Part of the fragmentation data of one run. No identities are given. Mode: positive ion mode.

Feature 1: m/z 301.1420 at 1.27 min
> 89.0606/15
> 102.0921/23
> 106.0657/103
> 301.1420/999

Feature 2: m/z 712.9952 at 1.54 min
> 68.9609/40
> 71.0378/155
> 73.0349/43
> 81.8754/38
> 81.8802/40
> 88.0644/253
> 90.0612/56
> 91.9305/79
> 136.1029/45
> 159.8196/45
> 177.0437/927
> 179.0409/999
> 181.0375/364
> 183.8956/45
> 233.8020/43
> 283.0507/387
> 285.0474/954
> 287.0445/599
> 336.0544/213
> 338.0505/623
> 340.0474/663
> 391.0544/84
> 393.0502/105
> 400.1216/56
> 440.5215/61
> 446.0561/56
> 550.0656/62
> 669.0084/66

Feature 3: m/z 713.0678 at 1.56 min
> 71.0378/189
> 73.0350/39
> 88.0645/235
> 90.0614/84
> 91.9299/48
> 97.0449/23
> 177.0439/891
> 179.0408/999
> 181.0378/227
> 232.0435/42
> 234.0400/28
> 281.1905/24
> 283.0505/283
> 285.0471/770
> 286.0428/77
> 287.0444/561
> 324.7004/25
> 336.0557/177
> 338.0506/660
> 340.0480/563
> 342.0456/90
> 391.0539/128
> 393.0516/115
> 395.0475/30
> 444.0578/30
> 446.0556/30
> 607.0073/26
> 675.0379/29

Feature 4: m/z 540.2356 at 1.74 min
> 59.0612/28
> 88.1126/75
> 89.0603/24
> 91.9323/23
> 110.0603/36
> 152.0711/79
> 166.0865/43
> 210.1122/131
> 255.1154/28
> 301.1247/21
> 301.1555/43
> 345.1441/38
> 360.1660/24
> 361.1764/165
> 362.1816/22
> 374.1493/27
> 389.1712/999
> 390.1759/125
> 508.2088/32

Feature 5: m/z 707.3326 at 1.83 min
> 59.0613/76
> 152.0704/44
> 166.0867/23
> 184.0739/23
> 192.0663/21
> 194.0814/70
> 210.1133/30
> 253.0954/41
> 297.1240/21
> 299.1396/30
> 329.1494/21
> 373.1392/224
> 373.1770/22
> 374.1437/28
> 388.1637/204
> 389.1684/35
> 403.1870/999
> 404.1916/145
> 492.2138/193
> 493.2191/26
> 508.2086/26
> 523.2322/21
> 524.2393/147
> 525.2405/24
> 555.2606/88
> 556.2662/81
> 611.2509/62
> 643.2774/25

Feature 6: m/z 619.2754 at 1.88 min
> 59.0613/201
> 321.1315/999
> 322.1353/107

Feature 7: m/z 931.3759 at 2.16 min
> 195.0421/26
> 437.1945/139
> 438.1978/22
> 517.1738/999
> 518.1772/163

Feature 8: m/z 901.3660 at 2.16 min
> 437.1941/125
> 438.1977/34
> 487.1632/999
> 488.1668/146

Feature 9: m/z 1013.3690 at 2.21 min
> 83.0498/21
> 127.0160/53
> 189.0308/24
> 487.1639/415
> 488.1681/22
> 517.1741/999
> 518.1777/523
> 519.1868/320
> 549.2002/820
> 550.2047/113

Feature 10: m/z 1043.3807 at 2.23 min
> 127.0160/39
> 195.0428/29
> 517.1738/999
> 518.1762/139
> 549.2001/704
> 550.2034/100

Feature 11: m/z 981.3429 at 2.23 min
> 487.1629/549
> 488.1669/93
> 517.0958/20
> 517.1740/999
> 518.1774/163
> 519.1802/21

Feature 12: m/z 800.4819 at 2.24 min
> 59.0613/23
> 86.0971/23
> 88.0766/21
> 104.1077/87
> 106.0866/26
> 184.0737/135
> 256.2632/22
> 274.2745/999
> 275.2784/107

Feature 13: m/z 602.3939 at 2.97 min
> 59.0613/47
> 60.0817/34
> 86.0972/141
> 104.1076/48
> 125.0002/75
> 184.0738/999
> 185.0772/29
> 544.3412/210
> 545.3448/39

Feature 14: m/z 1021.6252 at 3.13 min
> 86.0972/131
> 91.9314/30
> 104.1077/35
> 125.0002/75
> 184.0738/999
> 185.0775/33
> 520.3417/331
> 521.3448/63

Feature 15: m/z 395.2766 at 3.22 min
> 59.0613/796
> 395.2775/999

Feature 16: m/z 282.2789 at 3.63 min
> 53.9469/175
> 55.0551/229
> 56.0503/422
> 57.0707/305
> 67.0550/763
> 69.0705/956
> 71.0860/184
> 79.0548/784
> 81.0706/377
> 82.0658/220
> 83.0862/985
> 89.0603/297
> 91.9317/945
> 93.0704/392
> 95.0861/999
> 97.1017/451
> 107.0858/280
> 109.1020/387
> 121.1017/284
> 145.8327/196
> 151.0284/303
> 222.9069/223
> 252.2688/406
> 264.2682/811

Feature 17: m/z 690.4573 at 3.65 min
> 57.0707/38
> 59.0613/38
> 83.0498/21
> 91.9296/22
> 203.1069/174
> 259.1696/999
> 260.1731/133
> 673.2692/34

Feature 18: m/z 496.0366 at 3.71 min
> 60.0817/38
> 86.0972/175
> 104.1077/40
> 125.0003/89
> 184.0737/999

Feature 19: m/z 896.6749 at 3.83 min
> 85.0292/999
> 85.8748/21
> 86.0323/26
> 91.9303/26
> 104.1077/25
> 131.1430/21
> 184.0729/27
> 259.2761/28
> 400.3431/895
> 401.3456/392
> 426.7805/30
> 777.6403/35

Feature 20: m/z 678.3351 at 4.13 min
> 57.0708/173
> 83.0498/297
> 91.0548/45
> 105.0704/21
> 133.1014/20
> 141.0700/43
> 147.1170/271
> 151.0156/34
> 159.0807/31
> 163.0156/37
> 169.0762/29
> 175.0157/48
> 227.0470/42
> 239.0469/95
> 295.1098/25
> 337.0238/594
> 338.0270/44
> 393.0866/291
> 394.0909/29
> 413.0551/29
> 469.1184/143
> 525.1812/475
> 526.1846/84
> 581.2434/743
> 582.2471/158
> 637.3060/999
> 638.3096/252

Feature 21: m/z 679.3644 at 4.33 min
> 59.0613/999
> 91.9312/26
> 679.3699/169

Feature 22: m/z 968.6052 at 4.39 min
> 70.8846/35
> 83.0498/173
> 91.9322/218
> 181.0266/326
> 227.0482/50
> 283.1084/54
> 283.2651/68
> 300.1455/62
> 300.2925/56
> 300.3242/119
> 313.1214/164
> 369.1827/274
> 375.8825/39
> 557.2090/86
> 613.2708/61
> 669.3329/999
> 670.3349/220
> 691.3110/126
> 759.6486/42

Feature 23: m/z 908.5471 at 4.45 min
> 91.9291/34
> 163.0399/67
> 188.0835/27
> 203.1071/226
> 219.1014/67
> 259.1696/999
> 260.1730/103
> 499.1601/28
> 555.2219/63
> 611.2855/31

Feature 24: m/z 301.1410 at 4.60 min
> 53.9258/15
> 59.9198/18
> 66.9172/21
> 77.9622/18
> 91.9289/23
> 91.9335/18
> 102.0919/27
> 106.0657/118
> 133.0860/25
> 160.9715/21
> 283.1731/21
> 301.1421/999

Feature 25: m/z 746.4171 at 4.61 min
> 57.0708/64
> 71.0500/72
> 77.9299/33
> 83.0499/348
> 91.9307/31
> 101.0603/60
> 113.0002/22
> 129.0702/27
> 189.0315/999
> 190.0350/50
> 241.0627/430
> 242.0659/32
> 245.0941/516
> 246.0974/45
> 257.0933/22
> 301.1565/26
> 371.1996/20
> 401.2094/802
> 402.2133/120
> 701.3588/709
> 702.3619/193

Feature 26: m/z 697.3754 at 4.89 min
> 50.9895/33
> 53.8968/25
> 59.0613/999
> 60.9892/34
> 83.0500/86
> 91.9322/45
> 104.1076/42
> 129.0071/32
> 140.9742/40
> 175.0166/54
> 181.0263/236
> 227.0469/46
> 253.8675/34
> 283.1116/46
> 313.1193/186
> 385.1745/43
> 543.1902/148
> 599.2534/43
> 655.3140/288

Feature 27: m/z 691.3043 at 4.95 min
> 91.9285/999
> 104.1078/216
> 121.0128/128
> 124.0942/132
> 174.7906/134
> 184.0735/528
> 461.5646/134

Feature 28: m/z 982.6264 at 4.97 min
> 86.0973/30
> 91.9283/20
> 104.1077/87
> 184.0733/113
> 188.0835/36
> 203.1069/244
> 259.1696/999
> 260.1728/88
> 487.2810/31
> 546.3566/60

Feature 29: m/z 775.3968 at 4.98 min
> 59.0613/999
> 62.9719/21
> 73.0293/27
> 86.0972/28
> 91.9282/130
> 91.9344/66
> 145.9456/27
> 184.0743/168
> 501.0781/26
> 613.4766/28
> 618.8911/26

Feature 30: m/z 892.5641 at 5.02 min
> 73.9712/35
> 104.1076/199
> 163.0394/600
> 184.0739/237
> 203.1074/200
> 208.8915/39
> 211.9685/42
> 219.1018/999
> 219.1749/61
> 220.1042/41
> 259.1697/957
> 260.1727/70
> 316.6562/44
> 511.3735/47
> 712.2507/48
> 892.5630/87

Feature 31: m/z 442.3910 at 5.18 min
> 57.0707/35
> 59.0613/395
> 71.0499/34
> 71.0864/46
> 85.1019/20
> 91.9312/27
> 99.0447/999
> 101.0603/31
> 111.0447/42
> 129.0550/30
> 442.3897/331

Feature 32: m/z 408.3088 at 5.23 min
> 71.0863/25
> 81.0193/999
> 89.0605/70
> 91.9288/23
> 94.0270/414
> 95.0351/31
> 108.0425/98
> 113.0087/27
> 122.0581/57
> 136.0736/86
> 137.0811/23
> 150.0893/111
> 164.1048/116
> 178.1203/144
> 192.1364/83
> 206.1519/118
> 220.1672/43
> 221.1752/417
> 222.1806/64
> 236.1625/184
> 248.1627/69
> 250.1780/880
> 251.1818/98
> 266.1730/280
> 267.1770/35
> 362.3029/70
> 391.3432/44
> 406.2932/71

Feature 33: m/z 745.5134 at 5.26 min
> 56.9657/34
> 59.0613/518
> 91.9294/29
> 131.0019/24
> 149.0129/38
> 184.0743/22
> 295.1945/207
> 296.1988/23
> 313.2054/999
> 314.2091/121
> 331.2160/478
> 332.2190/46
> 336.2223/32
> 354.2305/21
> 369.2310/96
> 387.2417/106
> 388.2450/22
> 415.2370/472
> 416.2409/64
> 607.4570/47
> 625.4756/49
> 699.5050/45

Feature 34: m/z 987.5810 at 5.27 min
> 86.0971/34
> 91.9328/35
> 104.1075/38
> 184.0736/120
> 219.1749/46
> 259.1695/23
> 369.2039/23
> 607.2858/28
> 635.2849/39
> 663.3539/25
> 691.3496/34
> 692.3489/55
> 873.4454/54
> 874.4500/91
> 875.4529/61
> 885.5158/116
> 886.5186/46
> 912.5024/94
> 913.5083/999
> 914.5127/454
> 915.5201/51
> 930.5027/37
> 931.5225/122
> 932.5209/48
> 969.5649/46
> 970.5787/64
> 987.5849/233

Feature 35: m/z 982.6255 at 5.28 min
> 163.0393/47
> 184.0738/48
> 188.0836/37
> 203.1071/199
> 219.1020/72
> 219.1743/34
> 259.1696/999
> 260.1729/118
> 555.2227/26

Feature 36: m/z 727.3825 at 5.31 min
> 59.0613/999
> 88.1128/396
> 89.1160/107
> 91.9301/38
> 727.3828/23

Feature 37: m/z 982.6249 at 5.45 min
> 91.9306/63
> 184.0735/83
> 188.0838/24
> 203.1070/161
> 259.1697/999
> 260.1731/155

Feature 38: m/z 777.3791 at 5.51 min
> 59.0613/356
> 88.1128/999
> 89.1161/109

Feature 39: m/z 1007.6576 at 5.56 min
> 86.0972/272
> 91.9287/65
> 104.1077/36
> 125.0002/184
> 184.0738/999
> 185.0777/31

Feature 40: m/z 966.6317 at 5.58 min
> 184.0738/33
> 188.0836/43
> 203.1070/212
> 259.1695/999
> 260.1729/109

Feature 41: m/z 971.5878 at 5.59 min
> 86.0971/78
> 91.9278/9
> 91.9337/13
> 107.9485/21
> 107.9567/41
> 108.0680/22
> 125.0001/49
> 184.0737/354
> 185.0780/11
> 219.1762/25
> 259.1696/38
> 260.1751/9
> 301.1775/36
> 369.2044/54
> 385.2020/29
> 443.2419/47
> 459.2368/9
> 489.2508/11
> 529.2783/69
> 677.4036/9
> 693.4006/70
> 694.4004/25
> 719.4175/33
> 915.5324/10
> 971.5873/999

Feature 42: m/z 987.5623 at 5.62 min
> 86.0699/26
> 86.0973/188
> 91.9327/106
> 135.8460/27
> 184.0737/693
> 591.1193/38
> 648.1268/38
> 649.1467/32
> 650.1404/231
> 685.0094/29
> 724.8018/28
> 987.5638/999

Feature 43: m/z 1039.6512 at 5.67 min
> 86.0973/208
> 86.9082/23
> 91.9287/44
> 91.9334/35
> 104.1075/39
> 122.9494/27
> 125.0002/136
> 163.0391/37
> 184.0738/999
> 184.8995/29
> 203.1066/48
> 259.1693/108
> 367.8449/29
> 388.7641/29
> 414.9799/29
> 1039.6477/55

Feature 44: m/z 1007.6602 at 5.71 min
> 71.0735/31
> 86.0971/253
> 91.9329/96
> 125.0000/129
> 166.0103/28
> 175.8720/34
> 184.0739/999
> 185.0768/29
> 221.0054/32
> 484.5741/35
> 501.0570/37
> 971.5428/42

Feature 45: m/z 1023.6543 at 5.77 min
> 86.0973/251
> 91.9320/422
> 125.0001/88
> 138.0789/53
> 184.0737/999
> 259.1692/91
> 283.9574/55
> 591.4957/63

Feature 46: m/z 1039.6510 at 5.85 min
> 86.0972/188
> 91.9288/141
> 125.0002/179
> 184.0737/999
> 185.0760/53
> 259.1701/189

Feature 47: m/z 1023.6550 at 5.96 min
> 86.0971/246
> 91.9307/63
> 104.1080/35
> 125.0002/119
> 184.0740/999
> 245.1346/31
> 259.1711/69
> 473.5229/37

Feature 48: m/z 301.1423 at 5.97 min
> 61.0590/23
> 91.9299/153
> 91.9350/31
> 98.9353/27
> 102.0920/50
> 106.0657/141
> 139.1158/24
> 278.2107/29
> 301.1423/999

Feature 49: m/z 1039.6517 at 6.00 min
> 86.0971/269
> 89.8707/41
> 91.9320/459
> 114.0784/43
> 125.0007/79
> 184.0739/999
> 203.1060/58
> 259.1698/101
> 726.5964/53

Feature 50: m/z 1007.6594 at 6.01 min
> 86.0973/200
> 91.9288/183
> 125.0006/48
> 160.9601/38
> 184.0739/999
> 206.9446/40
> 219.1013/47
> 220.8200/41
> 259.1700/159
> 353.4210/42
> 355.1019/41
> 551.2587/41
> 929.9730/43
> 933.5754/66
> 1007.6498/62

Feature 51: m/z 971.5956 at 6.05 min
> 71.0740/24
> 86.0972/279
> 91.9315/45
> 104.1081/23
> 125.0002/128
> 184.0738/999
> 185.0777/90
> 219.1754/75
> 781.3449/26
> 798.5489/22
> 857.4416/39
> 858.4449/131
> 859.4587/33
> 869.5130/106
> 870.5137/34
> 896.4949/37
> 897.5117/538
> 898.5157/254
> 915.5240/30

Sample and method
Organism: Homo sapiens
Acquired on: Q-Exactive
Preparation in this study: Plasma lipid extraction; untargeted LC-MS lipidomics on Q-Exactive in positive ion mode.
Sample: material: plasma; method: positive mode LC-MS, Q-Exactive; clinical group: normal control
Project: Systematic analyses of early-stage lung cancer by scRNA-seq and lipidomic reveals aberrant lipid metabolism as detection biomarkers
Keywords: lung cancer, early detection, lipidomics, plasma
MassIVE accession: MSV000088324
